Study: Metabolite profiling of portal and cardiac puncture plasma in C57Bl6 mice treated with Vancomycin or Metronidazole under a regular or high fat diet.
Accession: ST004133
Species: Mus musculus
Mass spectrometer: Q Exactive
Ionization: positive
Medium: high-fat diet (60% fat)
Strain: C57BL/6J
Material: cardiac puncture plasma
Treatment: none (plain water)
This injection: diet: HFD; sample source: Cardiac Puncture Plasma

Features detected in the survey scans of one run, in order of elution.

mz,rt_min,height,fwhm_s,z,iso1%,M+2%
140.999,0.35,2.1e6,2,-,-,-
203.051,0.35,2.6e5,1,-,-,-
101.115,0.35,2.2e5,2,-,-,-
72.080,0.35,2.1e5,2,-,-,-
197.200,0.35,3.0e6,2,1,12,-
212.211,0.35,5.4e5,2,1,11,-
186.195,0.35,4.9e5,3,-,-,-
216.242,0.35,4.3e5,2,1,16,-
184.180,0.35,4.2e5,2,-,-,-
188.211,0.35,2.3e5,2,-,-,-
118.086,0.35,2.3e5,21,-,-,-
171.184,0.36,1.8e6,2,1,8,-
144.137,0.36,1.6e6,1,1,10,-
199.216,0.36,1.6e6,2,1,11,10
240.242,0.36,1.5e6,2,1,14,-
242.257,0.36,1.5e6,2,1,16,-
141.138,0.36,1.2e6,1,1,7,-
118.122,0.36,8.1e5,2,-,-,-
111.091,0.36,6.9e5,1,-,-,-
130.158,0.36,4.4e5,2,-,-,-
118.064,0.36,4.3e5,5,-,-,-
156.149,0.36,3.5e5,2,-,-,-
87.091,0.36,3.3e5,2,-,-,-
102.125,0.36,3.2e5,1,-,-,-
157.169,0.36,3.2e5,2,-,-,-
88.075,0.36,3.1e5,2,-,-,-
187.216,0.36,3.1e5,2,-,-,-
212.073,0.36,3.1e5,4,1,12,32
116.106,0.36,2.8e5,5,-,-,-
104.106,0.36,2.6e5,2,-,-,-
187.179,0.36,2.5e5,2,-,-,-
244.273,0.36,2.2e5,2,-,-,-
146.153,0.36,2.0e5,2,-,-,-
75.099,0.36,2.9e6,5,-,-,-
284.205,0.36,5.7e5,6,-,-,-
101.119,0.36,2.8e5,4,-,-,-
328.230,0.36,2.3e5,4,1,15,-
240.179,0.37,1.2e6,12,-,-,-
74.094,0.37,3.8e5,2,-,-,-
100.075,0.37,2.6e5,17,-,-,-
144.981,0.39,5.1e5,25,1,9,-
135.101,0.40,3.5e5,15,-,-,-
196.153,0.42,6.0e5,28,1,10,-
296.043,0.45,6.4e5,18,1,5,-
86.096,0.45,3.4e5,4,-,-,-
103.130,0.46,5.1e5,2,-,-,-
146.979,0.47,3.3e5,37,-,-,-
103.130,0.49,3.6e5,3,-,-,-
130.060,0.51,2.5e5,7,1,5,-
103.131,0.52,2.6e5,3,-,-,-
151.096,0.53,8.2e5,8,-,-,-
130.060,0.54,2.9e5,3,-,-,-
102.127,0.62,1.6e6,2,-,-,-
130.060,0.62,3.3e5,5,-,-,-
135.101,0.65,3.0e5,11,-,-,-
100.075,0.66,2.2e5,11,-,-,-
111.020,0.70,3.1e5,23,-,-,-
74.096,0.74,2.2e6,5,-,-,-
173.077,0.77,2.5e5,13,-,-,-
186.980,0.79,2.8e5,65,-,-,-
184.985,0.80,6.9e5,65,-,-,-
226.011,0.81,2.0e5,61,-,-,-
100.111,0.81,1.9e5,20,-,-,-
79.021,0.83,8.5e5,35,1,3,-
135.101,0.83,2.8e5,3,-,-,-
74.096,0.84,1.2e6,1,-,-,-
114.091,0.86,2.5e5,64,-,-,-
223.987,0.87,4.4e5,36,-,-,-
130.060,0.89,4.9e5,13,-,-,-
74.096,0.91,9.7e5,8,-,-,-
130.060,0.93,5.4e5,7,-,-,-
173.078,0.93,3.7e5,11,1,8,-
135.101,0.98,2.8e5,23,-,-,-
177.038,0.99,5.1e5,6,1,8,-
194.065,0.99,3.7e5,6,-,-,-
111.020,1.00,2.2e5,14,-,-,-
206.047,1.02,2.4e5,5,-,-,-
279.135,1.02,2.1e5,7,1,13,-
130.060,1.03,4.7e5,3,-,-,-
223.073,1.03,5.5e5,5,1,8,5
211.111,1.05,4.1e5,7,1,18,-
79.021,1.05,7.2e5,24,-,-,-
250.036,1.06,9.5e5,7,1,8,-
250.986,1.08,1.5e6,15,1,2,-
74.096,1.08,7.4e5,10,-,-,-
130.060,1.08,4.7e5,2,-,-,-
369.349,1.10,1.5e6,7,1,29,4
151.096,1.12,2.0e6,49,-,-,-
130.060,1.13,4.8e5,1,-,-,-
168.122,1.14,4.4e5,47,-,-,-
111.020,1.14,2.1e5,4,-,-,-
130.060,1.16,5.1e5,2,-,-,-
473.954,1.18,1.9e5,11,-,-,-
241.002,1.19,6.8e5,8,-,-,-
86.096,1.19,2.8e5,3,-,-,-
111.020,1.22,2.1e5,10,-,-,-
74.096,1.23,7.5e5,8,-,-,-
196.125,1.24,2.3e5,70,1,13,-
195.122,1.26,2.7e6,71,-,-,-
239.147,1.26,9.4e5,73,-,-,-
